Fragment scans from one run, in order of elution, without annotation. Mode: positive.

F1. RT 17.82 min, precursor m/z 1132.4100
578.6057 39
586.9637 36
732.6750 130
733.7057 92
757.0192 49
760.4222 56
785.4922 84
863.5140 64
881.4996 37
917.4279 119
918.3528 44
952.2091 90
1069.1417 35
1069.9672 37
1087.0536 67
1087.6539 64
1088.5073 53
1096.4628 111
1104.6074 40
1113.3344 999
1114.3940 719
1115.5706 118

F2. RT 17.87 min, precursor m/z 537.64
177.1354 56
193.2234 105
194.1678 66
223.2127 408
290.1505 263
291.0273 507
292.0110 861
314.1734 234
316.1854 487
317.1721 108
317.8239 357
318.9945 559
319.9703 999
338.0948 95
398.2001 65
432.4384 250
433.4811 379
434.1434 412
503.4197 73
505.8934 80
519.1353 105
519.9421 451

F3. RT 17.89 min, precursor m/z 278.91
94.9000 77
107.9091 30
110.8468 27
124.9911 77
141.0240 57
149.0722 455
149.9482 136
153.0807 41
198.1380 174
201.0194 328
204.9673 558
219.1051 860
219.9821 131
223.2478 406
236.1690 150
246.7188 77
249.9027 43
250.9812 449
261.3263 999

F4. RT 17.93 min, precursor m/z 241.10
109.1271 764
130.1278 614
195.0379 969
214.1604 999
222.8395 828

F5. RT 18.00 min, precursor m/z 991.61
654.4081 249
775.0696 304
782.4987 192
818.4777 172
838.4908 583
839.5597 231
848.5802 183
859.4786 313
860.4215 419
861.5769 198
864.3186 322
875.4252 210
890.3076 223
890.9506 179
893.5808 241
905.4060 999
906.5221 566
921.4652 332
963.5339 693
964.5747 540
973.5493 808
974.5823 304

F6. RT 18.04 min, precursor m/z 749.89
396.8759 187
434.4168 228
436.1165 168
438.0126 192
455.1395 167
523.2662 198
537.8456 160
546.7418 320
548.2641 199
606.1257 677
623.2731 806
626.4215 265
675.6875 212
677.7122 191
680.5400 632
685.3448 159
703.6114 162
713.3347 275
727.4117 999
728.5377 358
730.9620 242
731.9569 181

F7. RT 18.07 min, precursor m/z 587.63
175.8834 80
329.0393 56
337.9229 46
348.0985 127
351.0510 70
368.8130 202
386.3956 999
387.4774 321
432.5313 47
439.4664 61
482.9518 45
483.9658 172
509.3818 47
515.1758 291
516.2886 62
522.8037 603
523.5115 107
543.2291 58
557.0167 69
569.2053 473
577.9573 48
578.8051 100

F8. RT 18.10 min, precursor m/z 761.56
426.9980 20
607.7523 31
616.6686 60
674.5499 35
683.0197 21
687.6447 33
688.3809 300
690.3134 23
697.0536 999
698.2409 75
699.3580 24

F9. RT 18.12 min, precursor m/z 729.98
246.2693 381
247.2616 359
329.1882 165
384.3795 182
401.3846 176
415.5122 333
428.6620 223
441.1385 999
442.2297 876
533.3030 482
544.6246 170
579.8701 197
607.9249 440
643.5438 372
661.5479 278
664.4851 215
665.5825 293
686.2585 372
707.9290 217
712.6355 327
720.1255 200
721.8678 438

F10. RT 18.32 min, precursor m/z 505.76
195.1552 56
217.1990 31
237.0724 35
294.1819 38
300.2654 91
307.0949 45
340.1526 38
347.3670 63
369.3994 30
375.3705 36
376.3409 104
394.2978 53
406.4556 58
434.3053 48
441.1615 999
442.3152 74
463.1525 150
473.3159 39
485.3263 40
487.2271 69
495.9117 63
497.0550 73

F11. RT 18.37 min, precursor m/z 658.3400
232.1317 373
399.2234 357
410.8788 26
427.0731 999
526.1356 77

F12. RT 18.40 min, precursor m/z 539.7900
180.1749 59
223.1409 324
224.2142 156
291.9445 393
292.9575 685
294.0933 51
295.0308 50
301.9986 455
314.1589 313
315.0397 165
316.1788 209
317.1819 308
319.9279 621
320.8973 999
321.8654 89
398.6760 121
434.2417 153
435.0892 786
468.1129 184
520.6161 68
521.2257 981
522.3105 907

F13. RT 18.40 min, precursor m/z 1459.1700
444.0282 59
562.4429 76
716.4352 179
921.1150 279
1002.4691 119
1003.4645 170
1131.8379 103
1134.4799 75
1168.1359 100
1168.8018 76
1275.9114 20
1290.8199 95
1311.7073 202
1312.4407 290
1329.4067 999
1423.1287 241
1437.6420 62

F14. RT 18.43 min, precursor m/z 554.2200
313.9961 35
315.6667 62
316.2791 478
317.9888 23
335.8812 69
408.2740 112
423.0203 22
426.2705 167
449.9521 53
522.3571 29
535.4983 87
536.2141 999

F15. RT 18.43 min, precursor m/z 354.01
126.8801 237
129.0273 136
130.1470 143
172.0202 84
179.0057 74
189.2296 111
211.9246 86
215.9995 73
217.9664 87
226.2668 73
255.9955 120
272.2310 216
282.3342 91
293.2881 100
307.3319 148
320.0293 175
321.0409 501
322.3919 241
326.2920 188
336.2603 999
336.8887 370
351.7339 250

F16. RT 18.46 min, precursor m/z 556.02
313.9746 29
316.1518 332
317.1262 328
318.1396 38
336.0311 65
336.9160 66
408.3620 51
409.2773 129
426.1284 67
427.2589 183
451.1793 39
483.7968 26
523.4386 26
536.6462 209
537.2614 999
538.2744 165

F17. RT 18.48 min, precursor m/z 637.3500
424.0533 327
436.3690 379
459.8955 239
467.9130 197
468.8440 210
471.7878 307
491.4038 613
502.4461 306
514.2670 709
521.9447 999
538.3199 655
551.5520 185
560.0175 209
567.5095 244
571.9553 812
577.6911 393
579.4269 252
593.5197 770
619.2705 435
627.6213 721
628.7822 717
630.6235 178

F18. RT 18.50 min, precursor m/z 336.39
109.0527 20
123.1092 36
128.1067 406
130.0708 999
133.1149 25
137.1698 22
147.0437 36
149.1350 28
179.1928 62
189.1095 129
207.1008 190
224.2108 47
275.7080 20
276.3311 358
280.2406 32
304.0401 39

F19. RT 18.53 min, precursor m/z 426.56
173.1825 52
179.9642 68
184.2323 52
207.9280 141
235.2152 40
297.0518 22
301.2782 75
315.9445 999
321.8503 63
341.3618 35
380.2809 144
382.2513 25
383.2634 30
384.3340 50
393.9519 58
398.4122 46
407.8872 71
408.9564 58
410.0528 53

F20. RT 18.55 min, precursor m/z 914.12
377.4131 314
465.4423 325
467.4912 715
526.1410 300
558.9856 382
559.8217 335
584.1997 349
624.0776 341
657.5388 359
667.4062 406
680.9186 465
743.5259 999
758.1899 306
811.1896 639
816.9037 813
838.1354 446
839.4275 707
845.4042 504
882.9050 410
887.9672 441
896.4103 787
897.5327 447

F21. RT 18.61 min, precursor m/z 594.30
241.2039 41
336.1931 49
338.2175 88
353.9375 36
355.0370 24
392.8745 209
393.8290 24
410.2474 23
411.0933 22
422.2013 84
478.1908 999
492.3177 405
559.2355 168
576.2576 456

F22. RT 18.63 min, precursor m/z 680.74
377.1248 166
379.2437 103
380.0424 32
397.0552 51
408.2685 29
422.0532 193
423.3878 29
448.9256 227
449.6556 75
450.3923 29
453.2904 35
467.3080 62
534.8606 42
535.4763 63
539.2930 28
553.1985 70
566.4900 70
567.3250 999
568.4033 213
595.3286 83
661.3096 131
662.3546 69

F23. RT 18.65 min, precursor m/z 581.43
331.3630 35
338.3362 24
339.1970 20
348.9907 21
351.1115 91
354.3245 47
379.3542 41
380.2368 21
391.2132 999
392.2686 201
449.2360 187
450.3333 35
463.3263 765
464.2160 466
465.1504 88
481.3478 266
482.3800 69
562.3644 108
563.3995 59
571.8267 21

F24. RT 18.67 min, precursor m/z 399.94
154.0334 401
181.1797 65
181.8708 853
187.2331 22
198.9300 58
202.2157 24
223.9736 21
227.1573 25
287.2667 40
295.6921 999
299.1571 572
309.1095 22
314.2410 21
316.1950 529
328.3958 28
337.4110 70
342.9932 40
371.7659 23

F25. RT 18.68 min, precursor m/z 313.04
91.0698 133
149.0904 509
204.0488 265
204.8800 999
225.1040 32
236.9071 21
237.8398 156
252.9491 38
255.8433 21
267.7848 26
283.0874 43
304.0645 28

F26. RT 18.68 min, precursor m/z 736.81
311.6934 520
452.1778 753
474.2208 999
482.0845 496
498.3940 578
505.9751 719
524.4908 493
568.6251 676
578.5302 727
579.1781 563
591.2203 695
639.9214 567
651.6823 573
671.0865 708
690.5542 440
699.7921 531
702.1027 864
717.4675 563
718.6945 925
725.8909 574
727.2018 453
734.9128 442

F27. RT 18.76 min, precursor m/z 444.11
198.0827 42
225.8777 223
316.0756 999
339.2284 21
339.9662 92
400.2263 31
426.3119 137

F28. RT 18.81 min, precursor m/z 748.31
594.3322 53
594.9786 24
603.3879 123
661.8952 20
675.0787 362
676.0875 40
676.8610 22
683.7056 999
684.3269 638
685.1226 47

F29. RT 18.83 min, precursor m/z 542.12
291.8622 107
293.3022 77
294.3274 82
295.1622 147
295.9317 66
302.2899 149
303.2812 178
315.9550 127
317.1598 112
319.7299 143
321.9021 74
322.9571 113
335.8732 100
421.0854 69
433.8969 73
436.3793 66
437.0834 143
456.5336 79
505.4109 85
522.5420 121
523.1934 999
524.1978 294

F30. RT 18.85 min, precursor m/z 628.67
211.9688 170
255.0412 168
321.0310 477
332.3335 340
358.1829 195
361.1459 220
415.8215 144
422.2069 562
428.0163 359
461.5244 288
493.0731 579
504.7009 619
506.5830 387
522.3166 366
528.8400 158
535.5746 248
537.0942 879
537.7536 426
590.4478 277
591.3101 215
599.1008 313
611.3102 999

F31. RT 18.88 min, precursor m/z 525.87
275.8329 187
277.0325 962
279.3152 296
305.1118 199
307.1699 392
317.2430 259
319.2205 459
320.0483 691
321.1827 246
357.2100 336
420.2006 233
421.0739 562
435.1406 267
442.2226 332
452.1956 455
453.9468 185
457.5521 197
481.1047 177
482.3802 191
507.2705 999
508.2184 655
516.3303 599

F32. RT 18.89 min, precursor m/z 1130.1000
422.1671 126
491.5624 194
499.3736 137
523.9325 164
558.2318 988
559.1936 974
575.3366 969
576.3823 999
577.3837 548
592.8265 397
594.4060 862
712.4478 133
743.5552 114
757.4323 134
758.4612 226
929.5586 287
930.6135 157
945.3854 268
963.2056 153
985.5068 103
1101.9407 133
1111.5022 360

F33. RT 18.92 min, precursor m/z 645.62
210.2227 175
320.2623 242
334.4084 344
374.3876 210
422.1707 679
431.6557 361
433.3220 404
448.3334 320
458.9553 264
503.2576 313
513.2363 234
517.3110 316
541.6381 185
547.4723 268
560.4474 248
574.5715 480
579.8264 340
609.5793 802
611.0765 999
627.0177 189
628.2877 544
635.9952 847

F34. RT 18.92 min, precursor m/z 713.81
232.2346 110
287.2533 92
331.1883 66
383.4568 45
399.1836 293
400.1115 89
427.0928 772
428.0865 89
456.3704 107
457.3524 45
474.5674 78
475.5237 50
498.3442 334
499.3818 60
525.5730 145
526.1757 999
527.2035 181
622.8481 49
648.5054 40
663.3440 63
695.2458 122
704.0935 139

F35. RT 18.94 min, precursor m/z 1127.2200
430.0776 204
519.9028 164
537.3085 185
540.5613 268
564.3415 187
577.6483 216
579.2515 105
586.3240 437
591.5305 165
660.9792 116
663.3486 999
754.4623 123
756.7836 220
812.5105 275
834.9703 140
973.3625 146
983.7015 247
997.5968 198
1008.1476 137
1054.6396 422
1058.0471 315
1109.4042 384

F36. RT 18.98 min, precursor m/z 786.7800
394.0032 360
473.9853 440
493.3992 320
517.8867 169
540.6838 332
544.4381 147
548.2205 167
559.9929 245
561.7742 174
563.2939 330
564.2279 188
622.5374 168
624.8513 268
686.4434 309
712.5665 999
713.5653 435
721.2747 634
726.2240 427
739.1569 124
743.3503 577
751.9901 118
768.4597 434

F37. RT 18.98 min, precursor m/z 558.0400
223.8377 45
269.1946 30
309.0883 49
316.1484 67
317.3834 197
318.1892 60
319.1382 28
336.1624 219
336.8748 78
390.2904 36
400.7469 72
425.8260 49
429.0744 86
442.3161 40
472.2675 136
484.8266 30
485.5191 32
521.5813 23
538.5217 126
539.2237 999
540.3884 134
548.2518 114

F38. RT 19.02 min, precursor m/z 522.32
207.0762 43
276.2351 999
304.2070 145
314.1485 76
316.1003 426
322.2728 24
418.0600 86

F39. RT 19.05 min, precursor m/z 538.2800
179.9491 28
223.2006 243
274.2187 62
290.0612 56
291.2470 297
292.0347 654
293.8047 45
314.0136 255
316.1413 385
317.2095 28
317.9417 46
319.0476 124
319.8625 999
338.2621 39
370.1065 40
398.0388 113
415.9858 34
432.3025 23
433.1436 165
433.9800 551
505.7978 24
520.1309 612

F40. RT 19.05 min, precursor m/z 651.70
317.0090 402
338.2219 276
401.1215 416
434.3476 284
478.4460 267
502.9332 382
510.0871 350
521.1053 243
524.6196 686
538.0422 436
541.5933 776
545.9606 270
547.4031 314
560.1672 450
564.1177 555
605.8319 324
615.4133 243
616.5773 568
629.0438 661
632.9662 575
634.9730 489
642.3125 999

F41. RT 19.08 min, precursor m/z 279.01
81.0395 21
149.0542 999
165.8300 42
167.0814 55
201.0149 35
204.0585 671
205.8936 30
210.8773 49
219.1656 144
221.9225 42
222.9818 41
233.2486 115
240.1649 25
250.1416 98
261.2376 99

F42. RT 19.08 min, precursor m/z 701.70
316.2852 328
330.1876 137
336.9476 168
338.0793 171
386.4184 999
397.2887 235
447.1991 201
455.8134 330
470.7037 328
501.5172 570
520.2496 138
524.8306 192
538.5290 210
547.4778 246
548.5085 211
572.2900 162
593.8799 142
608.1230 358
616.0361 326
633.3564 435
658.3341 459
692.4899 145

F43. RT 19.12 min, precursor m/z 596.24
241.0548 21
338.2412 76
339.2211 86
340.3353 20
393.1306 63
394.0934 95
395.1994 23
478.2445 330
479.2312 999
480.1895 182
492.5779 51
493.2942 80
559.4372 28
560.2167 75
577.3094 381
578.3662 54

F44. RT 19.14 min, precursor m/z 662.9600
241.0890 184
338.1740 340
394.0928 39
395.1122 40
422.1465 999
423.0799 169
423.9050 38
437.7170 67
448.5121 37
514.0958 38
520.4284 41
538.8124 59
560.4570 114
576.1846 37
578.4750 107
579.5591 38
594.1290 32
597.7324 494
598.8251 69
631.4348 58
653.2698 47
654.4639 40

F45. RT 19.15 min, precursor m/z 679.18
215.2271 22
241.1672 84
295.1155 57
336.2375 23
338.1394 999
339.2525 123
361.3352 21
379.2746 32
382.2170 64
433.2140 48
479.1800 369
480.1873 102
533.5840 30
534.6763 21
593.2356 783
594.3143 224
598.0571 222
598.8782 47
614.1453 37
635.2488 51
660.6212 29
661.3370 154

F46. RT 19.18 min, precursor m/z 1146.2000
481.5300 238
539.3317 177
567.5369 166
591.6666 418
593.3782 195
621.1863 344
664.4869 463
730.1158 295
746.4709 220
774.3250 684
819.6969 188
835.5067 435
890.4279 414
941.2251 165
1003.4196 205
1016.0514 200
1024.0315 422
1029.3317 573
1075.5442 190
1122.5897 169
1127.5277 999
1128.5431 547

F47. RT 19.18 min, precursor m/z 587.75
223.2563 46
328.1235 50
332.3157 103
338.0695 51
361.7955 74
386.4433 134
427.0344 96
436.9155 57
447.8402 60
463.7849 80
464.4368 48
499.1566 63
514.1648 56
515.3346 61
522.3402 999
523.3820 79
535.2432 48
544.3773 90
553.0901 125
569.4232 129
570.3132 315
577.7695 83

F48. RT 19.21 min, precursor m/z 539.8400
168.2133 55
223.2000 189
224.1216 229
274.1857 43
291.9543 501
293.0044 479
314.1121 186
315.1589 130
316.1995 287
317.0646 151
319.8260 516
320.9654 999
322.0815 78
338.2884 55
398.1388 72
399.0167 132
434.3723 270
435.0427 449
505.9290 45
507.0010 53
521.2018 692
522.2950 152

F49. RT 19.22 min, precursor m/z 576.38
176.1066 80
241.1351 284
242.1831 22
295.2149 48
336.2465 39
338.1599 999
339.1595 101
376.2144 65
392.2276 62
393.2488 38
394.0679 32
422.2569 22
483.3867 55
490.3503 55
539.2379 28
541.3893 95
557.1152 92
558.4178 35

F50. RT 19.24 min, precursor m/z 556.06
308.9897 23
314.8875 32
316.1203 464
317.2018 332
318.2413 23
335.8633 41
337.1585 73
399.8595 61
411.3658 39
426.4795 22
438.2867 34
439.1281 37
450.8846 86
484.1760 35
509.3713 25
537.1748 999
538.3339 207

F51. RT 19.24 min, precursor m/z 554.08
307.9811 33
313.9838 48
316.2893 469
335.8844 75
426.2895 108
438.3119 40
450.0092 53
536.1230 999

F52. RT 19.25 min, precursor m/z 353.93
110.8684 84
124.9955 171
125.9810 85
128.0408 324
130.1746 349
131.1280 110
139.0839 94
145.0771 141
173.2139 76
244.1155 83
252.1599 270
266.2372 92
270.8494 170
279.8186 102
280.8649 211
293.0581 400
310.7341 100
312.1680 83
320.8438 287
324.9243 152
336.3323 999
336.9448 101

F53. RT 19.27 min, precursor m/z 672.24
232.1088 275
246.2920 35
309.2532 58
399.1497 261
427.0541 999
540.0653 234

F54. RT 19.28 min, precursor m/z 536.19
193.1996 419
289.9746 999
314.1043 54
316.0218 105
317.2495 138
317.9285 793
336.0285 39
366.1282 74
367.1744 81
380.1630 75
381.1571 106
431.9696 584
462.2601 22
463.4439 85
464.4536 21
502.7740 22
517.4491 73
518.5129 23

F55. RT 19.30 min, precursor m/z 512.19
233.8700 176
276.2648 228
285.3214 346
289.2602 407
291.7955 256
293.7098 360
326.9832 112
338.3735 486
342.2233 118
358.9519 300
376.1990 175
399.4527 265
411.3932 319
421.3049 409
439.2031 265
449.2016 196
457.0001 662
464.9921 190
466.1681 189
493.2633 519
494.1882 999
497.3047 405

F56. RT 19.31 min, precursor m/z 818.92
522.4329 192
527.7987 149
562.7388 96
594.2073 142
605.4440 125
619.6115 79
637.9283 192
642.4398 93
651.4766 135
682.2422 80
744.5173 999
745.6890 229
753.7527 475
754.4432 699
755.4832 92
759.2795 102
762.4388 222
768.8024 155
769.4266 89
803.8655 124
809.1256 106
810.5490 120

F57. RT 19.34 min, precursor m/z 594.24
241.1644 26
338.1116 112
392.9269 88
478.1698 999
492.2087 23
576.2573 256

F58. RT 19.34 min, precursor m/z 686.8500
227.2253 533
336.2561 157
338.1370 232
384.3146 237
429.1048 143
430.8132 341
432.1389 999
433.2207 242
486.2361 385
487.3881 349
507.3449 175
542.2913 417
573.2651 813
574.2784 242
601.2422 285
614.4548 200
622.1035 371
622.9102 376
643.0408 152
645.0442 161
668.1083 218
668.7246 190

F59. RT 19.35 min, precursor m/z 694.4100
391.2566 280
392.3826 43
407.1207 21
449.2036 33
463.3207 271
464.3398 87
467.1139 38
549.2336 45
562.2326 57
563.3074 28
567.3287 89
581.3112 999
582.4016 179
609.3214 75
610.3517 21
651.2128 23

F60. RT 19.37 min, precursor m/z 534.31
194.0398 21
294.1247 187
310.1480 51
366.1084 999
380.2371 80
444.2855 31
462.2816 531
516.2593 330

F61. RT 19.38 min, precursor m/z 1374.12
821.5344 100
911.9846 94
921.4642 78
947.2657 107
948.2958 173
965.0446 234
983.3713 127
1064.9972 650
1126.8363 67
1127.8798 88
1144.3151 701
1145.2870 285
1145.9142 99
1188.4752 86
1227.0057 121
1243.9486 999
1244.5814 895
1245.5605 91
1256.7029 87
1273.3973 809
1274.5055 177
1355.4742 559

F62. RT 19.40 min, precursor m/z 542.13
239.7820 30
270.0911 41
294.8202 87
302.1403 281
303.2070 391
316.0781 34
321.1835 40
336.0381 82
396.1278 28
410.9736 149
413.3092 35
435.6930 50
437.0105 36
468.1325 64
469.2021 94
492.7649 27
496.4856 50
497.1171 23
523.2551 999
524.2794 206
525.0916 83
533.5283 39

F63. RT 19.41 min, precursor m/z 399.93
128.9448 42
154.1568 226
181.9581 999
199.0850 85
200.1613 43
225.1497 50
283.3106 64
287.0551 50
290.9736 53
295.2722 53
295.8805 977
299.1299 587
300.1292 76
314.2042 32
314.9244 75
316.2173 999
353.3013 35
355.4113 47
367.9500 118
379.1291 110
381.2292 55
385.0630 45

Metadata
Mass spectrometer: LTQ Advantage Max spectrometer
Run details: run type: standard; method: LTQ Advantage Max
Data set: Cyanobacteria, secondary metabolites
